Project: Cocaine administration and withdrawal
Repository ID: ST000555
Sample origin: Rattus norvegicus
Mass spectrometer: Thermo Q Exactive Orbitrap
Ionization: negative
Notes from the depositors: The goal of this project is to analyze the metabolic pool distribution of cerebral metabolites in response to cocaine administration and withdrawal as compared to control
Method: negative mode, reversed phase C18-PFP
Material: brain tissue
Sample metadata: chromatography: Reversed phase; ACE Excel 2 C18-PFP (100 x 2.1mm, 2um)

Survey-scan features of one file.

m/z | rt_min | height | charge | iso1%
382.0 | 2.94 | 1.7e4 | - | -
458.0 | 2.94 | 1.0e4 | - | -
765.0 | 2.94 | 1.0e4 | 1 | 65
930.0 | 2.94 | 8.1e3 | 1 | 80
644.2 | 2.94 | 6.3e3 | - | -
384.1 | 2.95 | 8.0e3 | - | -
767.0 | 2.95 | 8.0e3 | 1 | 67
835.1 | 2.95 | 7.1e3 | - | -
604.0 | 2.96 | 1.0e4 | - | -
601.9 | 2.96 | 9.9e3 | 1 | 54
900.4 | 2.96 | 6.8e3 | - | -
559.4 | 2.96 | 6.3e3 | - | -
761.0 | 2.96 | 5.8e3 | - | -
882.4 | 2.97 | 5.6e3 | - | -
667.1 | 2.98 | 1.2e4 | - | -
777.1 | 2.98 | 1.1e4 | 1 | 38
737.9 | 2.98 | 3.7e4 | 1 | 37
660.6 | 2.98 | 1.2e4 | - | -
642.4 | 2.98 | 1.2e4 | 1 | 24
759.2 | 2.98 | 9.0e3 | 1 | 72
733.5 | 2.98 | 5.6e3 | - | -
271.1 | 2.99 | 1.6e4 | - | -
848.4 | 2.99 | 7.9e3 | - | -
411.2 | 2.99 | 5.6e3 | 1 | 39
789.1 | 2.99 | 5.5e3 | - | -
705.0 | 3.00 | 3.8e4 | 1 | 30
287.1 | 3.00 | 2.0e4 | - | -
775.2 | 3.00 | 1.7e4 | 1 | 46
241.1 | 3.00 | 1.6e4 | - | -
774.1 | 3.00 | 1.4e4 | - | -
893.4 | 3.00 | 8.2e3 | - | -
242.1 | 3.00 | 7.5e3 | - | -
904.2 | 3.00 | 6.2e3 | - | -
574.1 | 3.00 | 5.6e3 | - | -
528.3 | 3.01 | 3.3e4 | 1 | 28
991.3 | 3.01 | 2.9e4 | - | -
770.5 | 3.01 | 2.8e4 | 1 | 56
726.0 | 3.01 | 2.4e4 | 1 | 40
377.2 | 3.01 | 1.9e4 | 1 | 29
397.2 | 3.01 | 1.4e4 | - | -
795.0 | 3.01 | 9.8e3 | 1 | 41
227.1 | 3.01 | 7.3e3 | - | -
849.5 | 3.01 | 6.9e3 | - | -
338.3 | 3.01 | 6.1e3 | - | -
850.2 | 3.02 | 7.2e3 | - | -
473.2 | 3.02 | 6.7e3 | - | -
888.4 | 3.02 | 6.7e3 | - | -
871.2 | 3.02 | 6.0e3 | - | -
471.2 | 3.02 | 1.4e4 | - | -
253.2 | 3.02 | 1.3e4 | - | -
465.2 | 3.02 | 9.5e3 | 1 | 29
372.3 | 3.02 | 7.8e3 | - | -
921.9 | 3.03 | 7.8e3 | - | -
826.7 | 3.03 | 7.4e3 | - | -
934.0 | 3.03 | 6.9e3 | - | -
713.5 | 3.04 | 1.5e4 | 1 | 40
373.1 | 3.05 | 1.7e4 | - | -
507.4 | 3.05 | 8.7e3 | 1 | 43
314.3 | 3.05 | 7.6e3 | 1 | 27
374.2 | 3.05 | 7.4e3 | - | -
283.1 | 3.06 | 2.7e4 | 1 | 20
638.8 | 3.06 | 1.2e4 | 1 | 30
241.1 | 3.06 | 1.0e4 | - | -
394.9 | 3.06 | 5.7e3 | - | -
880.1 | 3.06 | 2.2e4 | - | -
530.3 | 3.06 | 1.8e4 | - | -
880.8 | 3.06 | 1.2e4 | - | -
224.1 | 3.06 | 1.1e4 | - | -
348.9 | 3.06 | 1.0e4 | - | -
472.3 | 3.06 | 7.8e3 | - | -
929.0 | 3.06 | 5.6e3 | - | -
992.2 | 3.07 | 1.3e4 | 1 | 32
656.4 | 3.07 | 7.6e3 | - | -
981.2 | 3.08 | 2.2e4 | 1 | 64
559.8 | 3.08 | 7.9e3 | - | -
944.2 | 3.08 | 7.6e3 | - | -
781.4 | 3.08 | 7.0e3 | - | -
739.4 | 3.10 | 8.4e3 | 1 | 39
300.1 | 3.11 | 8.9e3 | - | -
789.7 | 3.11 | 7.9e3 | - | -
468.4 | 3.11 | 7.3e3 | - | -
473.2 | 3.11 | 6.0e3 | - | -
961.7 | 3.11 | 5.8e3 | - | -
883.9 | 3.11 | 5.6e3 | 1 | 47
769.9 | 3.11 | 5.5e3 | - | -
511.0 | 3.12 | 3.7e4 | 1 | 31
773.8 | 3.12 | 2.6e4 | 1 | 26
996.7 | 3.12 | 2.6e4 | 1 | 56
629.9 | 3.12 | 2.1e4 | - | -
627.9 | 3.12 | 1.9e4 | - | -
630.9 | 3.12 | 1.8e4 | 1 | 23
803.7 | 3.12 | 1.6e4 | 1 | 31
756.0 | 3.12 | 1.6e4 | 1 | 30
470.5 | 3.12 | 1.5e4 | - | -
484.2 | 3.12 | 1.5e4 | - | -
771.8 | 3.12 | 1.4e4 | - | -
468.8 | 3.12 | 1.3e4 | - | -
312.2 | 3.12 | 1.1e4 | - | -
793.1 | 3.12 | 1.0e4 | - | -
864.8 | 3.12 | 7.4e3 | - | -
